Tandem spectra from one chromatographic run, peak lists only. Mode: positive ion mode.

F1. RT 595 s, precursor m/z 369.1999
{"productMz": [81.071, 83.086, 85.029, 93.071, 95.086, 107.086, 109.065, 116.071, 179.964, 184.073, 229.075, 230.079, 240.229, 259.121, 269.106, 270.110, 270.138, 334.176, 352.186, 352.220, 369.196], "relInt": [70, 70, 78, 29, 36, 41, 32, 37, 41, 94, 90, 42, 34, 44, 47, 74, 59, 51, 89, 100, 52]}

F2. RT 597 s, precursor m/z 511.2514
{"productMz": [70.066, 91.924, 120.082, 121.042, 125.096, 152.898, 184.073, 189.112, 190.993, 245.139, 267.121, 273.886, 323.147, 343.997, 359.992, 361.061, 483.075, 511.251], "relInt": [3, 3, 2, 2, 3, 2, 3, 3, 2, 2, 11, 2, 4, 3, 3, 2, 14, 100]}

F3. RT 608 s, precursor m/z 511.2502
{"productMz": [86.097, 95.086, 105.121, 120.080, 142.028, 179.138, 267.122, 350.959, 387.059, 483.069, 511.251], "relInt": [3, 3, 3, 3, 2, 3, 4, 3, 4, 22, 100]}

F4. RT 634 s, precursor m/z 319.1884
{"productMz": [81.071, 82.066, 84.045, 85.029, 91.055, 93.070, 95.050, 95.086, 97.030, 107.086, 111.081, 113.946, 120.081, 123.081, 233.153, 250.252, 273.233, 277.177, 300.685, 303.196], "relInt": [52, 69, 38, 100, 46, 69, 45, 46, 44, 63, 48, 38, 69, 47, 44, 76, 44, 47, 57, 45]}

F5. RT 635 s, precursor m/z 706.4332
{"productMz": [86.097, 98.985, 125.000, 184.073, 331.042, 387.072, 478.069, 534.926, 688.411, 706.431], "relInt": [25, 1, 13, 100, 1, 1, 1, 1, 3, 2]}

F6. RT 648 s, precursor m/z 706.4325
{"productMz": [71.074, 86.097, 104.107, 125.000, 184.073, 184.979, 688.410], "relInt": [1, 20, 2, 11, 100, 1, 2]}

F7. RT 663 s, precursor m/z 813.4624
{"productMz": [81.070, 85.029, 86.097, 91.040, 95.013, 95.086, 104.107, 107.086, 109.101, 121.101, 125.000, 127.039, 133.101, 135.117, 141.018, 149.133, 184.073, 422.349, 439.355, 440.358, 457.366, 458.368], "relInt": [2, 3, 21, 2, 2, 4, 2, 3, 4, 2, 11, 3, 2, 3, 10, 3, 100, 3, 2, 5, 2, 4]}

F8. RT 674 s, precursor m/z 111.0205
{"productMz": [78.999, 83.050, 87.005, 88.005, 93.070, 97.010, 100.011, 102.957, 106.015], "relInt": [2, 2, 2, 100, 2, 48, 2, 1, 2]}

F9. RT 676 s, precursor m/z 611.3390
{"productMz": [81.071, 95.086, 97.102, 107.086, 125.096, 211.094, 227.127, 234.956, 312.243, 319.762, 367.380, 423.238, 611.342], "relInt": [5, 5, 12, 7, 11, 7, 6, 5, 4, 5, 4, 7, 100]}

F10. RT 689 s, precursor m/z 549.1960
{"productMz": [123.042, 123.061, 137.057, 212.975, 314.388, 341.136, 387.142, 402.960, 457.686, 549.195], "relInt": [16, 5, 7, 16, 6, 11, 50, 24, 6, 100]}

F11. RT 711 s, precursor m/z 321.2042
{"productMz": [71.086, 81.070, 89.060, 93.071, 95.086, 97.064, 109.102, 133.086, 136.112, 163.111, 182.831, 300.180, 303.231, 321.203], "relInt": [9, 10, 13, 8, 13, 5, 6, 6, 6, 5, 5, 9, 6, 100]}

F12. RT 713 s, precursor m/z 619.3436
{"productMz": [86.097, 95.086, 99.117, 109.102, 142.849, 249.111, 249.850, 351.344, 447.233, 619.345], "relInt": [4, 3, 3, 7, 3, 10, 3, 3, 11, 100]}

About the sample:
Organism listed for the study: Streptomyces
Mass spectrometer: Q Exactive
Dataset: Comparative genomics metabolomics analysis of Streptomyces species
